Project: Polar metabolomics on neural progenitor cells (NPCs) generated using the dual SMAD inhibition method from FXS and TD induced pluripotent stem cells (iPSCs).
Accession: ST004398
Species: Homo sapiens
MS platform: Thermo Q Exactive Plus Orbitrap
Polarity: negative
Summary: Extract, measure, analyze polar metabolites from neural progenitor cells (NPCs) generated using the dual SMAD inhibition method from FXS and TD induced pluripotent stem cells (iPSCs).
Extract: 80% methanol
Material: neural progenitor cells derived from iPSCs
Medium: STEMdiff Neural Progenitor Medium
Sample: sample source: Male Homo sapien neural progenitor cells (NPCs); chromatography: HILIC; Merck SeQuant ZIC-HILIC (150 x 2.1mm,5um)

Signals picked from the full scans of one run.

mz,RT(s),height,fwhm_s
152.082,327,3.7e5,31
513.146,327,3.4e5,30
103.029,327,2.2e5,7
199.098,327,2.1e5,24
254.116,327,1.9e5,4
170.071,327,1.9e5,21
129.045,327,1.8e5,21
276.101,327,1.7e5,7
224.057,327,1.6e5,4
144.043,327,1.4e5,7
79.954,329,1.1e6,7
106.036,329,3.6e5,10
219.088,329,3.3e5,23
147.055,329,3.3e5,23
144.019,329,2.9e5,25
195.067,329,2.1e5,8
190.081,329,1.7e5,10
277.071,329,1.6e5,8
163.050,329,1.4e5,6
678.306,329,1.4e5,17
237.051,330,5.2e5,4
269.081,330,3.0e5,3
171.138,330,2.7e5,119
250.084,330,2.3e5,6
163.025,330,1.6e5,6
436.178,331,1.4e5,18
237.123,332,5.6e5,7
237.068,332,4.2e5,10
235.328,332,4.1e5,7
124.039,332,1.8e5,7
237.114,332,5.2e5,13
237.056,333,5.2e5,11
238.874,333,3.9e5,11
236.079,333,2.4e5,16
97.106,333,1.9e5,15
119.048,333,1.6e5,6
237.129,333,8.2e5,15
236.973,333,5.6e5,15
253.086,333,4.7e5,13
251.070,333,3.0e5,20
473.174,333,2.8e5,18
131.089,335,5.6e5,18
80.964,335,5.4e5,7
79.956,335,3.3e5,13
436.167,335,2.9e5,14
93.970,335,1.7e5,11
124.047,335,1.4e5,10
103.039,336,1.8e5,27
457.177,336,1.9e5,11
277.071,336,1.8e5,8
299.092,337,5.8e5,10
79.953,337,3.9e5,11
164.071,337,2.0e5,7
103.998,337,1.7e5,11
238.878,338,3.4e5,9
401.161,338,1.6e5,13
135.044,339,4.2e5,171
235.325,339,3.3e5,8
101.034,339,1.5e5,8
116.070,339,1.5e5,11
237.061,339,3.5e5,12
227.104,340,4.1e5,6
193.065,340,2.7e5,20
190.081,340,2.1e5,7
71.012,340,1.8e5,7
122.032,340,1.4e5,8
414.155,340,2.0e5,17
170.046,343,2.6e5,16
220.083,343,2.0e5,12
207.052,343,2.0e5,16
103.029,343,1.9e5,6
171.102,343,1.7e5,45
224.094,343,3.4e5,7
267.100,343,2.7e5,7
227.068,343,2.1e5,8
117.019,344,7.0e5,6
243.099,344,5.4e5,7
241.084,344,4.6e5,4
108.032,344,4.2e5,7
92.013,344,2.6e5,10
239.068,344,2.4e5,4
194.056,344,2.3e5,16
197.057,344,2.3e5,21
179.093,344,2.1e5,16
149.071,344,2.1e5,17
176.093,344,2.0e5,14
163.069,344,1.9e5,8
204.052,344,1.9e5,11
428.134,344,1.8e5,10
237.118,344,1.7e5,6
171.030,344,1.7e5,6
170.071,344,1.6e5,10
192.088,344,1.6e5,11
270.100,344,1.5e5,6
232.120,344,1.5e5,3
202.109,344,1.4e5,6
411.108,345,3.5e5,10
335.068,345,2.0e5,28
189.003,346,3.7e5,24
425.171,346,6.0e5,8
203.082,347,9.3e5,16
148.043,347,8.6e5,14
448.179,347,3.2e5,34
244.083,347,2.8e5,7
224.094,347,2.7e5,8
249.089,347,2.0e5,9
296.127,347,1.9e5,6
382.129,347,1.9e5,8
273.110,347,1.6e5,4
117.019,349,5.8e5,6
419.042,349,4.2e5,11
257.115,349,3.0e5,4
264.100,349,2.4e5,7
176.065,349,2.0e5,13
757.253,349,1.8e5,7
437.053,349,1.8e5,14
119.048,349,1.7e5,10
254.105,349,1.6e5,7
167.045,349,1.5e5,14
186.066,349,1.5e5,14
126.018,350,1.2e6,16
187.072,350,1.1e6,16
336.057,350,4.6e5,10
109.003,350,3.4e5,8
131.060,350,1.7e5,6
186.041,350,1.7e5,7
100.998,350,1.6e5,10
124.047,350,1.6e5,18
189.088,350,1.6e5,7
411.057,350,1.2e6,17
384.144,350,3.0e5,9
519.155,350,2.0e5,13
192.033,351,5.8e5,43
132.029,351,1.4e5,10
84.044,353,4.6e5,20
299.066,353,3.3e5,23
176.001,353,3.1e5,14
489.034,353,2.5e5,23
83.032,353,1.8e5,11
320.062,353,4.6e5,17
142.997,354,1.7e5,11
406.126,356,5.8e5,12
104.034,356,4.8e5,17
143.070,356,1.4e5,16
124.990,357,1.1e6,16
168.027,357,3.8e5,14
119.034,357,3.0e5,16
117.019,359,6.2e5,10
208.020,359,1.6e5,7
315.081,360,2.9e5,9
103.998,360,1.9e5,16
135.970,360,1.5e5,18
166.025,360,1.5e5,16
167.034,361,3.2e5,11
212.074,361,2.0e5,16
112.984,361,1.9e5,33
242.078,361,1.5e5,15
169.097,361,1.4e5,26
203.067,363,3.3e5,16
320.011,363,3.0e5,15
102.018,363,2.2e5,19
164.071,363,2.0e5,18
91.039,363,1.8e5,43
115.002,363,1.5e5,13
192.041,364,2.1e5,19
163.025,364,2.0e5,11
209.067,364,1.9e5,40
138.030,366,1.3e6,16
117.019,366,1.2e6,7
225.089,366,1.2e6,44
201.077,366,1.2e6,16
191.057,366,1.1e6,44
188.057,366,1.1e6,14
228.089,366,9.6e5,43
147.030,366,8.9e5,11
151.050,366,8.7e5,11
156.056,366,8.2e5,44
179.056,366,8.1e5,14
199.073,366,8.0e5,11
89.013,366,7.8e5,75
176.046,366,7.8e5,17
76.003,366,7.8e5,9
155.035,366,7.3e5,13
230.104,366,6.9e5,15
243.100,366,6.9e5,17
176.082,366,6.7e5,43
143.035,366,6.6e5,11
118.003,366,6.3e5,10
185.046,366,6.2e5,14
232.084,366,6.2e5,11
226.073,366,6.1e5,10
148.062,366,5.9e5,44
255.100,366,5.9e5,15
97.003,366,5.4e5,51
109.003,366,5.3e5,7
149.034,366,5.2e5,39
123.030,366,5.0e5,11
126.030,366,4.8e5,11
76.987,366,4.7e5,9
212.057,366,4.7e5,16
180.077,366,4.7e5,98
253.084,366,4.7e5,7
84.019,366,4.5e5,23
197.082,366,4.4e5,10
220.083,366,4.2e5,9
213.078,366,4.1e5,44
230.068,366,4.1e5,15
164.057,366,4.1e5,7
144.019,366,4.1e5,14
246.099,366,4.0e5,9
215.093,366,3.9e5,16
85.003,366,3.9e5,4
158.054,366,3.9e5,44
257.115,366,3.5e5,17
178.072,366,3.4e5,16
227.068,366,3.4e5,6
141.020,366,3.4e5,7
197.057,366,3.4e5,9
112.003,366,3.3e5,9
216.052,366,3.2e5,14
258.100,366,3.2e5,9
174.030,366,3.0e5,10
175.098,366,2.9e5,11
174.041,366,2.9e5,27
119.043,366,2.9e5,68
156.040,366,2.9e5,14
175.025,366,2.9e5,10
186.066,366,2.8e5,10
266.116,366,2.8e5,23
207.052,366,2.8e5,9
189.089,366,2.8e5,39
192.088,366,2.7e5,6
188.082,366,2.7e5,26
214.109,366,2.7e5,16
139.061,366,2.6e5,17
204.052,366,2.6e5,17
176.093,366,2.6e5,7
239.068,366,2.5e5,11
129.029,366,2.4e5,16
270.111,366,2.4e5,14
227.093,366,2.4e5,11
112.998,366,2.4e5,7
190.081,366,2.4e5,13
179.093,366,2.4e5,6
148.070,366,2.3e5,10
199.098,366,2.3e5,30
181.072,366,2.2e5,13
83.032,366,2.2e5,30
167.045,366,2.2e5,13
163.050,366,2.2e5,13
195.067,366,2.1e5,21
170.071,366,2.1e5,10
174.086,366,2.1e5,9
256.095,366,2.1e5,14
160.087,366,2.1e5,6
205.109,366,2.1e5,16
194.056,366,2.1e5,13
260.115,366,2.1e5,7
163.069,366,2.1e5,37
142.997,366,2.1e5,7
188.065,366,2.1e5,19
260.077,366,2.1e5,57
215.104,366,2.1e5,9
276.100,366,2.0e5,4
242.068,366,2.0e5,29
156.030,366,1.9e5,7
256.084,366,1.9e5,24
241.120,366,1.9e5,16
235.083,366,1.9e5,7
119.048,366,1.9e5,17
109.051,366,1.8e5,7
147.075,366,1.8e5,24
254.116,366,1.8e5,11
103.029,366,1.8e5,11
93.019,366,1.8e5,7
185.057,366,1.8e5,6
195.088,366,1.7e5,6
365.038,366,1.7e5,26
224.057,366,1.7e5,4
193.036,366,1.7e5,11
283.131,366,1.7e5,13
214.092,366,1.7e5,6
252.089,366,1.7e5,7
308.127,366,1.6e5,13
246.063,366,1.6e5,6
263.105,366,1.6e5,13
148.014,366,1.6e5,7
145.059,366,1.6e5,11
229.109,366,1.6e5,4
154.025,366,1.6e5,7
108.027,366,1.5e5,6
173.065,366,1.5e5,7
219.052,366,1.5e5,11
299.126,366,1.5e5,4
250.094,366,1.5e5,4
224.068,366,1.4e5,6
171.030,367,2.0e5,10
129.045,367,1.5e5,37
215.057,369,1.9e5,14
178.080,369,1.8e5,13
108.995,370,7.2e5,13
157.024,370,2.2e5,10
243.062,370,1.5e5,14
301.024,370,1.5e5,13
212.075,371,1.6e5,29
135.970,371,1.5e5,26
339.200,371,1.4e5,83
182.963,373,1.6e5,16
140.964,374,1.5e5,9
298.914,375,2.0e5,40
103.998,376,1.6e5,19
180.957,377,1.9e5,9
151.025,377,1.9e5,20
164.071,377,1.9e5,10
126.055,377,1.6e5,10
124.047,377,1.5e5,17
93.027,380,1.9e5,60
93.019,380,1.4e5,10
358.881,380,1.4e5,34
100.998,381,1.7e5,20
293.997,381,1.7e5,15
294.993,383,5.7e5,16
372.971,383,5.2e5,14
173.056,383,3.0e5,20
171.102,383,2.0e5,29
194.939,383,1.6e5,9
185.111,383,1.4e5,7
74.992,384,2.3e5,36
117.019,386,9.2e5,9
152.995,386,4.4e5,16
131.060,386,2.3e5,36
124.039,386,2.0e5,85
195.051,386,1.9e5,43
195.067,386,1.9e5,13
160.087,386,1.6e5,20
239.105,387,6.5e5,17
172.051,387,4.8e5,26
223.073,387,4.4e5,16
244.084,387,4.4e5,6
224.094,387,4.0e5,40
278.116,387,2.7e5,6
149.071,387,2.6e5,17
189.003,387,2.5e5,29
176.093,387,2.3e5,19
141.020,387,2.3e5,6
221.104,387,2.0e5,14
234.063,387,1.7e5,7
120.032,387,1.7e5,13
101.034,387,1.6e5,20
256.120,387,1.6e5,11
205.109,387,1.5e5,16
163.025,387,1.4e5,9
162.959,389,3.4e5,36
122.966,389,2.5e5,33
228.932,389,1.9e5,29
188.046,390,2.0e5,16
162.041,390,1.6e5,7
78.958,390,1.5e5,17
279.100,390,1.5e5,33
106.036,391,2.7e5,10
103.039,391,1.6e5,7
102.055,393,2.5e5,7
157.086,393,1.6e5,7
103.029,393,1.6e5,19
251.101,396,2.8e5,8
117.019,397,1.3e6,11
178.061,397,1.1e6,27
115.014,397,9.1e5,10
205.072,397,9.0e5,27
177.041,397,8.7e5,27
193.072,397,8.0e5,26
104.024,397,7.8e5,8
137.046,397,7.6e5,8
176.057,397,7.0e5,6
241.084,397,6.5e5,10
112.039,397,6.1e5,26
188.093,397,5.8e5,44
229.084,397,5.7e5,21
201.089,397,5.4e5,6
219.088,397,5.4e5,18
170.046,397,5.3e5,27
109.003,397,5.1e5,11
84.019,397,4.9e5,10
242.104,397,4.9e5,43
190.061,397,4.8e5,37
217.073,397,4.7e5,44
147.055,397,4.5e5,27
220.083,397,4.4e5,3
119.035,397,4.1e5,27
227.105,397,4.1e5,21
155.045,397,3.9e5,61
207.088,397,3.9e5,44
215.068,397,3.8e5,26
100.998,397,3.7e5,4
267.100,397,3.7e5,8
139.014,397,3.6e5,27
141.066,397,3.4e5,37
194.056,397,3.4e5,37
186.041,397,3.3e5,4
206.068,397,3.3e5,44
